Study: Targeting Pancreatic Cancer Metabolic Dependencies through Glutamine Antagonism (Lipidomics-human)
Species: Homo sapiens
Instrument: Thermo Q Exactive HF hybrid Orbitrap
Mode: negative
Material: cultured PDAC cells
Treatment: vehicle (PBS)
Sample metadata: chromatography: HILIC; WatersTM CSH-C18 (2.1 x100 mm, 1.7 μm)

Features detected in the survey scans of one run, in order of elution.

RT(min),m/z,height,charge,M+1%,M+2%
0.05,126.904,1.9e6,-,-,-
0.05,180.032,1.9e5,-,-,-
0.12,116.927,6.4e7,-,-,-
0.12,194.905,2.1e7,-,-,-
0.12,94.979,1.1e7,1,1,-
0.12,84.008,6.5e6,-,-,-
0.12,174.040,5.0e6,-,-,-
0.12,128.034,4.1e6,1,1,-
0.12,100.984,4.0e6,-,-,-
0.12,114.933,3.1e6,-,-,-
0.12,96.959,1.8e6,-,-,-
0.12,162.959,1.6e6,-,-,-
0.12,126.029,1.3e6,-,-,-
0.12,166.053,1.2e6,1,2,-
0.12,96.968,1.1e6,-,-,-
0.12,179.055,1.0e6,1,4,-
0.12,80.011,7.1e5,-,-,-
0.12,228.931,4.8e5,-,-,-
0.12,166.956,4.8e5,-,-,-
0.12,122.966,4.6e5,-,-,-
0.12,188.938,4.1e5,-,-,-
0.12,281.247,3.8e5,1,19,-
0.12,120.995,3.6e5,-,-,-
0.12,204.912,2.4e5,-,-,-
0.12,95.979,2.3e5,-,-,-
0.12,165.018,2.2e5,-,-,-
0.12,311.168,2.1e5,1,19,-
0.12,244.904,1.9e5,-,-,-
0.12,325.183,1.8e5,-,-,-
0.12,121.461,1.8e5,-,-,-
0.12,121.505,1.7e5,-,-,-
0.12,123.901,1.7e5,-,-,-
0.12,360.714,1.5e5,-,-,-
0.12,146.964,1.5e5,-,-,-
0.12,84.989,1.4e5,-,-,-
0.12,77.738,1.3e5,-,-,-
0.12,77.761,1.2e5,-,-,-
0.15,90.970,2.1e6,-,-,-
0.15,130.086,1.8e6,1,3,-
0.15,219.175,1.3e6,1,8,-
0.15,255.232,1.2e6,1,9,-
0.15,283.263,5.5e5,1,19,-
0.15,116.070,4.9e5,-,-,-
0.15,134.046,4.6e5,-,-,-
0.15,102.055,4.0e5,-,-,-
0.15,88.039,4.0e5,-,-,-
0.15,80.964,2.1e5,-,-,-
0.15,74.993,2.1e5,-,-,-
0.15,85.028,2.0e5,-,-,-
0.17,112.050,6.0e6,1,2,5
0.17,157.122,2.1e6,1,3,-
0.17,101.059,9.1e5,1,2,-
0.17,93.033,8.4e5,1,3,-
0.17,93.000,8.2e5,-,-,-
0.17,143.107,6.8e5,-,-,-
0.17,233.154,6.7e5,1,6,-
0.17,115.075,4.6e5,-,-,-
0.17,215.009,4.2e5,-,-,-
0.17,87.044,2.9e5,-,-,-
0.17,146.023,2.8e5,1,5,-
0.17,165.040,2.2e5,-,-,-
0.17,171.138,1.7e5,1,9,-
0.17,171.019,1.7e5,-,-,-
0.17,150.000,1.5e5,-,-,-
0.17,73.028,1.5e5,-,-,-
0.17,129.091,1.3e5,-,-,-
0.20,91.021,2.4e6,-,-,-
0.20,98.023,2.8e5,-,-,-
0.25,118.917,1.5e5,-,-,-
0.28,74.990,2.6e5,-,-,-
0.48,106.020,1.4e5,-,-,-
0.50,83.024,7.3e5,-,-,-
0.50,92.024,3.6e5,-,-,-
0.52,106.040,9.2e6,-,-,-
0.52,132.055,1.3e6,1,2,-
0.52,109.039,9.6e5,1,2,-
0.52,145.051,8.7e5,1,3,2
0.52,121.051,7.1e5,1,2,-
0.52,157.051,3.4e5,1,5,-
0.52,171.067,3.3e5,1,6,-
0.52,118.040,3.0e5,-,-,-
0.52,159.067,2.9e5,-,-,-
0.52,148.050,2.6e5,1,7,-
0.52,150.066,1.6e5,1,6,-
0.52,122.035,1.6e5,-,-,-
0.52,147.066,1.5e5,-,-,-
0.52,90.008,1.4e5,1,7,5
0.52,198.077,1.2e5,1,14,-
0.52,213.088,1.2e5,-,-,-
0.68,81.045,1.5e5,-,-,-
0.77,131.035,5.9e5,-,-,-
0.77,91.029,5.1e5,1,3,-
0.77,133.051,4.0e5,-,-,-
0.77,120.055,3.9e5,-,-,-
0.77,163.061,3.4e5,-,-,-
0.77,82.040,3.1e5,-,-,-
0.77,105.045,2.3e5,-,-,-
0.77,110.035,2.3e5,-,-,-
0.77,136.050,2.1e5,-,-,-
0.77,106.060,1.8e5,1,4,-
